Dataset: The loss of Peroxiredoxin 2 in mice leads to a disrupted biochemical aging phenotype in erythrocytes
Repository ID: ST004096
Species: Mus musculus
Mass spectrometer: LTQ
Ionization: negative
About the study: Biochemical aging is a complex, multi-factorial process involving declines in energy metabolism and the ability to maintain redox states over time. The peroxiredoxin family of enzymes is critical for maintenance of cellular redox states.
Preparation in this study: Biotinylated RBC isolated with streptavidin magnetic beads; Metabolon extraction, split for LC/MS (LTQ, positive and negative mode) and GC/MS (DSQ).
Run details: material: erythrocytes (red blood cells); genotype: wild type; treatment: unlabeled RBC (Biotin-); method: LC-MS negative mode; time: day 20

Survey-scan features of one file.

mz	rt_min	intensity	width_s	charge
367.4	5.02	2.3e3	5	-
357.3	5.02	2.2e3	7	-
396.0	5.02	1.7e3	3	-
402.0	5.02	1.4e3	4	-
674.4	5.02	1.3e3	4	-
266.3	5.03	8.6e3	3	-
226.4	5.03	4.0e3	5	-
338.5	5.03	3.4e3	7	-
497.3	5.03	2.6e3	2	-
418.9	5.03	2.2e3	4	-
845.4	5.03	1.4e3	2	1
99.2	5.03	1.1e4	23	-
350.6	5.03	1.9e3	5	-
248.2	5.04	2.9e3	3	-
490.6	5.04	2.2e3	4	-
523.6	5.04	1.9e3	2	-
464.1	5.04	1.7e3	4	-
465.2	5.04	1.5e3	3	-
582.3	5.04	1.3e3	5	-
424.8	5.05	3.0e3	7	-
483.7	5.05	2.0e3	3	-
455.4	5.05	1.8e3	4	-
468.3	5.05	1.8e3	1	-
726.3	5.05	1.6e3	4	-
398.8	5.06	3.6e3	3	-
406.5	5.06	2.0e3	6	-
390.3	5.06	1.9e3	3	-
684.3	5.06	1.7e3	4	-
407.4	5.06	8.1e3	2	1
387.2	5.06	3.5e3	4	-
395.2	5.06	3.3e3	4	-
383.6	5.06	3.1e3	3	-
389.2	5.06	2.2e3	6	-
349.2	5.06	2.0e3	6	-
288.7	5.06	1.8e3	3	-
663.3	5.06	1.6e3	1	-
740.2	5.06	1.5e3	4	-
685.4	5.06	1.4e3	3	-
298.4	5.07	1.0e4	3	-
544.2	5.07	2.1e3	5	-
472.5	5.07	1.8e3	3	-
422.6	5.07	1.8e3	8	-
774.7	5.07	1.7e3	3	-
872.5	5.07	1.7e3	5	-
581.2	5.07	1.4e3	3	-
764.6	5.07	1.4e3	4	-
378.8	5.08	8.7e3	3	-
268.3	5.08	5.4e3	2	-
648.2	5.08	3.2e3	3	-
348.3	5.08	3.2e3	3	-
420.4	5.08	3.1e3	3	-
368.7	5.08	3.0e3	3	-
404.2	5.08	2.7e3	3	-
459.0	5.08	2.5e3	3	-
304.4	5.08	1.7e3	7	-
426.4	5.08	1.7e3	6	-
459.9	5.08	1.4e3	5	-
384.9	5.08	4.4e3	5	-
352.6	5.08	3.1e3	3	-
401.6	5.08	2.8e3	2	-
649.2	5.08	2.3e3	2	-
718.0	5.08	1.9e3	2	-
560.7	5.08	1.6e3	3	-
511.4	5.08	1.6e3	3	-
790.7	5.08	1.5e3	3	-
411.5	5.08	1.4e3	5	-
609.7	5.08	1.3e3	3	-
454.1	5.09	5.4e3	3	-
114.2	5.09	4.6e3	20	-
324.3	5.09	2.9e3	3	-
296.3	5.09	2.8e3	10	-
459.4	5.09	2.3e3	5	-
431.0	5.09	2.3e3	4	-
463.4	5.09	2.3e3	2	-
492.6	5.09	1.9e3	4	-
736.3	5.09	1.6e3	3	-
575.8	5.09	1.4e3	4	-
835.6	5.09	1.4e3	6	-
266.5	5.10	1.3e4	2	-
182.2	5.10	5.5e3	15	-
808.1	5.10	3.3e3	6	1
286.5	5.10	3.1e3	5	-
379.9	5.10	2.1e3	2	-
698.3	5.10	2.0e3	2	-
260.1	5.10	1.8e3	6	-
844.1	5.10	1.7e3	3	-
206.4	5.11	1.1e4	2	-
273.9	5.11	1.1e4	2	-
377.1	5.11	8.1e3	5	-
328.4	5.11	4.2e3	4	-
406.1	5.11	3.1e3	2	-
467.1	5.11	2.3e3	5	-
433.1	5.11	2.0e3	11	-
322.4	5.11	1.8e3	7	-
508.9	5.11	1.5e3	5	-
337.2	5.11	9.2e3	2	-
344.2	5.11	6.7e3	3	-
336.1	5.11	4.8e3	3	-
309.3	5.11	3.8e3	3	-
351.0	5.11	3.1e3	2	-
458.5	5.11	2.6e3	2	-
806.3	5.11	2.4e3	3	-
478.3	5.11	2.3e3	4	-
905.8	5.11	2.0e3	2	-
730.2	5.11	1.4e3	4	-
832.0	5.12	8.6e3	7	-
728.2	5.12	4.7e3	2	-
348.7	5.12	3.9e3	2	-
475.5	5.12	3.3e3	6	-
464.7	5.12	2.4e3	3	-
870.6	5.12	1.9e3	3	-
883.9	5.12	1.9e3	4	-
868.3	5.12	1.9e3	5	-
579.2	5.12	1.6e3	5	-
443.7	5.13	2.5e3	3	-
414.2	5.13	2.4e3	4	-
508.2	5.13	2.3e3	3	-
385.8	5.13	2.1e3	6	-
526.1	5.13	2.0e3	2	-
760.2	5.13	1.7e3	3	-
352.1	5.13	1.7e3	2	-
878.0	5.13	1.6e3	5	-
518.2	5.13	1.5e3	5	-
357.1	5.13	1.4e4	3	-
358.1	5.13	6.6e3	2	-
222.2	5.13	4.2e3	5	-
901.8	5.13	3.7e3	4	1
376.2	5.13	3.6e3	3	-
391.5	5.13	2.3e3	3	-
795.5	5.13	2.3e3	4	-
761.4	5.13	2.0e3	4	-
793.3	5.13	2.0e3	3	-
734.4	5.13	1.9e3	2	-
440.7	5.13	1.7e3	2	-
522.4	5.13	1.6e3	3	-
570.2	5.13	1.5e3	6	-
528.5	5.13	1.4e3	3	-
887.4	5.13	1.3e3	3	-
262.2	5.14	2.3e3	5	-
873.2	5.14	1.5e3	6	-
292.2	5.15	1.0e4	3	-
389.4	5.15	8.1e3	2	-
302.1	5.15	6.4e3	4	-
390.1	5.15	6.2e3	2	-
394.5	5.15	5.1e3	2	-
712.4	5.15	4.0e3	4	-
764.3	5.15	3.9e3	8	-
412.1	5.15	3.2e3	3	-
416.2	5.15	3.1e3	3	-
457.4	5.15	2.6e3	2	-
452.3	5.15	2.3e3	2	-
430.3	5.15	2.2e3	4	-
289.2	5.15	2.2e3	11	-
694.1	5.15	2.2e3	1	-
498.1	5.15	1.9e3	2	-
532.5	5.15	1.8e3	8	-
583.1	5.15	1.7e3	3	-
708.1	5.15	1.4e3	2	-
564.3	5.15	1.4e3	4	-
530.6	5.15	1.3e3	3	-
580.3	5.15	1.3e3	6	-
109.2	5.15	1.2e4	111	-
242.2	5.15	8.3e3	11	-
362.2	5.15	8.1e3	6	-
287.2	5.15	3.3e3	4	-
463.1	5.15	3.2e3	4	-
247.1	5.15	2.7e3	4	-
435.1	5.15	2.7e3	3	-
803.5	5.15	1.4e3	2	-
834.2	5.16	4.2e3	5	1
390.7	5.16	3.6e3	2	-
323.3	5.16	3.1e3	4	-
426.3	5.16	2.3e3	3	-
884.3	5.16	2.2e3	5	-
858.2	5.16	1.9e3	4	-
822.1	5.16	1.8e3	9	-
562.4	5.16	1.4e3	7	-
531.4	5.17	3.9e3	3	1
374.0	5.17	3.6e3	3	-
425.2	5.17	3.6e3	5	-
396.4	5.17	3.0e3	3	-
395.5	5.17	2.1e3	3	-
845.2	5.17	2.1e3	7	-
510.0	5.17	1.7e3	6	-
422.2	5.17	1.4e3	3	-
291.2	5.17	1.2e4	3	-
265.3	5.17	1.1e4	3	-
377.9	5.17	8.9e3	4	-
181.1	5.17	6.0e3	11	-
352.5	5.17	3.8e3	3	-
656.2	5.17	3.2e3	2	-
657.1	5.17	2.6e3	2	-
521.3	5.17	1.7e3	5	-
984.9	5.17	1.4e3	3	-
430.1	5.18	7.2e3	2	-
756.2	5.18	6.1e3	2	1
758.4	5.18	2.6e3	3	-
495.3	5.18	2.3e3	3	-
493.4	5.18	2.2e3	4	-
859.4	5.18	2.1e3	5	-
